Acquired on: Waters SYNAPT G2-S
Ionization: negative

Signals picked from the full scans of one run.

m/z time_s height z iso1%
495.182 260 4.7e2 - -
607.236 260 3.8e2 - -
455.190 264 1.6e3 - -
396.112 264 1.3e3 - -
507.209 264 9.7e2 - -
259.029 264 6.9e2 - -
374.147 264 6.3e2 - -
509.164 264 4.2e2 - -
539.173 264 4.2e2 - -
331.177 264 3.2e2 - -
441.139 267 1.2e3 - -
475.217 267 1.0e3 - -
310.107 267 5.5e2 - -
277.108 267 3.8e2 - -
473.113 272 1.8e3 - -
339.144 272 1.3e3 - -
401.148 272 5.8e2 - -
251.092 272 3.8e2 - -
231.066 272 2.6e2 - -
320.153 275 5.7e2 - -
356.115 275 4.3e2 - -
285.042 275 4.0e2 - -
407.134 275 3.8e2 - -
453.174 280 1.8e3 - -
415.159 280 1.7e3 - -
209.118 280 1.7e3 - -
513.195 280 1.4e3 - -
285.134 280 1.3e3 - -
277.166 280 1.2e3 - -
334.133 280 8.8e2 - -
333.191 280 6.0e2 - -
357.136 280 3.2e2 - -
257.139 284 4.5e2 - -
149.908 284 3.0e2 - -
297.131 284 2.1e2 - -
174.987 284 1.9e2 - -
349.202 288 1.7e3 - -
262.113 288 7.8e2 - -
205.050 288 7.6e2 - -
287.059 288 4.5e2 - -
162.893 288 2.8e2 - -
473.202 292 4.1e2 - -
528.117 292 3.6e2 - -
430.215 292 3.6e2 - -
479.193 292 3.2e2 - -
501.195 295 1.7e3 - -
496.226 295 1.2e3 - -
223.097 295 9.5e2 - -
217.051 295 8.6e2 - -
452.922 295 3.6e2 - -
359.133 295 2.7e2 - -
205.087 300 5.8e2 - -
317.880 300 3.2e2 - -
102.957 300 2.8e2 - -
352.854 300 2.7e2 - -
453.174 304 1.6e3 - -
316.947 304 8.0e2 - -
398.129 308 1.7e3 - -
232.061 308 5.1e2 - -
465.846 308 2.4e2 - -
143.935 308 2.2e2 - -
413.143 312 1.8e3 - -
477.138 312 1.5e3 - -
349.002 312 1.2e3 - -
101.941 312 9.3e2 - -
279.123 312 5.6e2 - -
211.908 312 2.6e2 - -
289.067 317 1.9e3 - -
248.960 317 1.6e3 - -
347.170 317 1.5e3 - -
497.237 317 1.4e3 1 25
283.049 317 8.2e2 - -
203.070 317 7.5e2 - -
387.238 317 6.7e2 - -
211.097 317 5.9e2 - -
239.092 317 4.8e2 - -
130.966 320 1.6e3 - -
195.913 320 9.8e2 - -
146.961 320 7.4e2 - -
243.880 320 6.8e2 - -
207.931 320 4.6e2 - -
378.918 320 3.6e2 - -
353.033 320 3.0e2 - -
301.070 320 2.9e2 - -
239.903 324 1.6e3 1 14
409.148 324 1.3e3 - -
523.218 324 1.0e3 - -
343.105 324 1.0e3 - -
242.944 324 8.7e2 - -
289.885 324 7.4e2 - -
384.935 324 4.7e2 - -
359.138 324 3.9e2 - -
186.929 324 3.7e2 - -
415.164 324 3.6e2 - -
397.859 324 3.4e2 - -
427.158 328 1.7e3 - -
235.926 328 1.6e3 - -
180.973 328 1.1e3 - -
469.173 328 6.6e2 - -
427.124 328 4.9e2 - -
310.930 328 3.9e2 - -
254.925 328 3.4e2 - -
206.972 328 2.4e2 - -
458.171 328 2.3e2 - -
217.017 332 1.2e3 - -
181.087 332 9.4e2 - -
397.114 332 8.7e2 - -
151.923 332 6.6e2 - -
194.906 332 4.1e2 - -
371.901 332 2.5e2 - -
473.144 337 1.3e3 - -
323.145 337 2.2e2 - -
267.123 340 1.9e3 - -
397.150 340 1.4e3 - -
471.184 345 1.5e3 - -
437.145 345 1.3e3 - -
493.170 345 8.0e2 - -
157.013 345 4.1e2 - -
263.092 345 3.9e2 - -
235.096 345 2.4e2 - -
519.147 349 6.4e2 - -
275.092 349 4.8e2 - -
313.127 352 1.7e3 - -
453.137 352 1.5e3 - -
349.150 352 1.1e3 - -
349.201 352 6.0e2 - -
272.151 357 1.9e3 - -
413.144 357 1.1e3 - -
178.052 357 1.0e3 - -
483.186 357 8.3e2 - -
523.141 357 4.6e2 - -
387.185 361 1.8e3 - -
397.185 361 1.8e3 - -
409.148 361 1.6e3 - -
265.145 361 1.3e3 - -
461.203 361 1.1e3 - -
325.129 365 1.2e3 - -
348.147 365 8.9e2 - -
336.147 365 8.2e2 - -
346.038 365 5.3e2 - -
421.209 365 4.6e2 - -
467.189 365 4.3e2 - -
361.150 369 1.9e3 - -
479.154 369 1.4e3 - -
139.113 369 1.3e3 - -
346.169 369 1.3e3 - -
363.202 369 1.3e3 - -
246.075 374 1.8e3 - -
521.238 374 1.5e3 - -
289.107 374 1.4e3 - -
473.202 374 1.4e3 - -
211.097 374 1.3e3 - -
360.183 374 1.1e3 - -
459.186 374 1.0e3 - -
547.275 374 7.2e2 - -
285.171 377 1.7e3 - -
375.202 377 1.1e3 - -
319.121 377 6.6e2 - -
345.538 381 1.5e3 - -
298.166 381 1.4e3 - -
501.233 381 1.3e3 - -
386.154 381 1.3e3 - -
505.207 381 1.2e3 - -
362.163 381 1.1e3 - -
199.134 381 1.1e3 - -
385.222 381 7.7e2 - -
329.196 381 7.6e2 - -
233.080 386 1.8e3 - -
276.128 386 1.5e3 - -
497.239 386 1.5e3 - -
183.103 386 1.4e3 - -
399.202 386 1.4e3 - -
523.217 386 1.1e3 - -
489.234 386 9.1e2 - -
358.168 386 8.0e2 - -
357.192 386 7.4e2 - -
415.233 390 1.7e3 - -
291.122 390 1.7e3 - -
365.197 390 1.3e3 - -
295.155 390 1.3e3 - -
485.204 390 1.1e3 - -
545.260 390 1.1e3 - -
361.187 390 9.0e2 - -
371.244 390 9.0e2 - -
385.189 390 8.0e2 - -
515.249 390 7.8e2 - -
323.149 390 5.7e2 - -
427.234 394 1.8e3 - -
301.166 394 1.8e3 - -
247.096 394 1.8e3 - -
387.239 394 1.7e3 - -
475.255 394 1.6e3 - -
465.211 394 1.0e3 - -
529.298 394 9.3e2 - -
283.155 394 7.2e2 - -
388.182 394 6.5e2 - -
479.191 398 1.6e3 - -
325.166 398 1.3e3 - -
481.169 398 1.2e3 - -
485.274 398 1.2e3 - -
